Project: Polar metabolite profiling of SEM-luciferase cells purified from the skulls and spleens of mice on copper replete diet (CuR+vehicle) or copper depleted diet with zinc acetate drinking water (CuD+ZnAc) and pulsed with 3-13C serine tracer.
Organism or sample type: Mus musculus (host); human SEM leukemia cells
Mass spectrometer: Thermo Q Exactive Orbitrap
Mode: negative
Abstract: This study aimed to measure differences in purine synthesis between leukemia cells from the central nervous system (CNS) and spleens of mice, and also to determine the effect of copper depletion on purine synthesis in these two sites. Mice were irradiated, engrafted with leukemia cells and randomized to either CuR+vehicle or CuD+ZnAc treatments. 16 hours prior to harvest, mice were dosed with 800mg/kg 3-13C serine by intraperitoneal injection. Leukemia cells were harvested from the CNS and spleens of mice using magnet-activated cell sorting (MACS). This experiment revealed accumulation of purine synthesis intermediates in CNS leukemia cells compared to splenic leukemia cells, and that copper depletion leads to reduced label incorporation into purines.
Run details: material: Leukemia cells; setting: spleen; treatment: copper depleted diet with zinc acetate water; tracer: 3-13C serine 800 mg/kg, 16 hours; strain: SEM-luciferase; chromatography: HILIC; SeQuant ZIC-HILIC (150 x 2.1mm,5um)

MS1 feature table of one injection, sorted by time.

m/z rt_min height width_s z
107.037 1.27 5.4e5 8 -
159.068 1.27 5.0e5 7 -
148.052 1.27 4.7e5 7 -
121.052 1.27 4.5e5 7 -
145.052 1.27 4.4e5 11 -
157.052 1.27 3.6e5 7 -
130.041 1.27 3.6e5 11 -
173.083 1.27 3.3e5 7 -
133.052 1.27 3.1e5 7 -
189.078 1.27 2.9e5 7 -
198.079 1.27 2.8e5 11 -
177.079 1.27 2.5e5 9 -
162.068 1.27 2.0e5 7 -
131.072 1.27 1.5e5 62 -
82.030 1.27 1.3e5 51 -
199.062 1.27 1.2e5 43 -
135.057 1.27 9.5e4 12 -
311.297 1.27 7.9e4 28 -
365.178 1.27 7.8e4 64 -
185.046 1.27 7.3e4 5 -
168.031 1.27 6.9e4 26 -
188.940 1.29 6.3e5 91 -
163.063 1.29 4.7e5 7 -
175.063 1.29 3.0e5 9 -
121.041 1.29 1.7e5 8 -
199.098 1.29 1.2e5 58 -
181.015 1.29 7.6e4 26 -
311.188 1.29 7.1e4 36 -
96.989 1.29 6.7e4 71 -
215.166 1.29 6.7e4 25 -
101.036 1.31 2.5e5 72 -
202.074 1.31 2.2e5 8 -
185.082 1.31 2.2e5 54 -
187.062 1.31 1.9e5 26 -
124.052 1.31 1.6e5 40 -
196.063 1.31 9.5e4 12 -
197.083 1.31 9.2e4 8 -
226.109 1.31 7.8e4 9 -
149.098 1.31 6.9e4 39 -
818.559 1.31 6.5e4 23 -
125.900 1.33 2.3e5 9 -
326.853 1.33 1.2e5 87 -
118.005 1.33 9.4e4 72 -
474.287 1.33 9.3e4 18 -
295.229 1.33 8.7e4 27 -
327.219 1.33 7.3e4 11 -
120.999 1.33 6.9e4 37 -
225.150 1.33 6.4e4 27 -
100.986 1.35 2.4e6 46 -
166.958 1.35 4.6e5 126 -
182.932 1.35 3.0e5 86 -
114.936 1.35 2.7e5 8 -
260.880 1.35 1.5e5 76 -
94.978 1.35 9.0e4 46 -
144.976 1.37 3.0e5 92 -
297.171 1.37 1.0e5 64 -
206.912 1.37 7.4e4 21 -
124.002 1.39 1.3e5 69 -
237.933 1.39 8.0e4 22 -
269.959 1.39 7.9e4 58 -
350.871 1.41 2.2e5 95 -
178.015 1.41 7.9e4 14 -
139.999 1.41 6.8e4 14 -
125.900 1.43 2.1e5 5 -
227.129 1.43 8.1e4 14 -
209.003 1.43 7.0e4 90 -
179.072 1.43 7.0e4 9 -
244.906 1.45 5.1e5 85 -
263.130 1.45 6.9e4 12 -
127.040 1.45 6.6e4 15 -
204.914 1.47 8.7e5 86 -
168.009 1.47 1.1e5 54 -
200.942 1.47 1.1e5 77 -
206.047 1.47 9.3e4 56 -
136.943 1.47 9.3e4 75 -
146.926 1.47 8.3e4 6 -
255.124 1.47 7.4e4 53 -
141.092 1.47 7.2e4 14 -
351.013 1.49 2.9e5 94 -
199.008 1.49 8.9e4 85 -
235.171 1.49 7.6e4 46 -
177.093 1.49 7.5e4 76 -
169.124 1.49 6.6e4 11 -
259.037 1.49 6.4e4 14 -
334.897 1.51 2.3e5 92 -
167.018 1.51 1.9e5 55 -
150.020 1.51 8.6e4 11 -
325.205 1.51 8.2e4 51 -
134.025 1.51 7.3e4 8 -
257.140 1.51 7.3e4 35 -
132.057 1.53 7.9e5 5 -
107.036 1.53 6.0e5 7 -
121.052 1.53 4.2e5 5 -
136.052 1.53 3.0e5 5 -
134.036 1.53 2.9e5 7 -
114.936 1.53 2.6e5 8 -
122.036 1.53 2.4e5 5 -
189.078 1.53 2.1e5 12 -
125.900 1.53 2.0e5 9 -
82.041 1.53 1.8e5 5 -
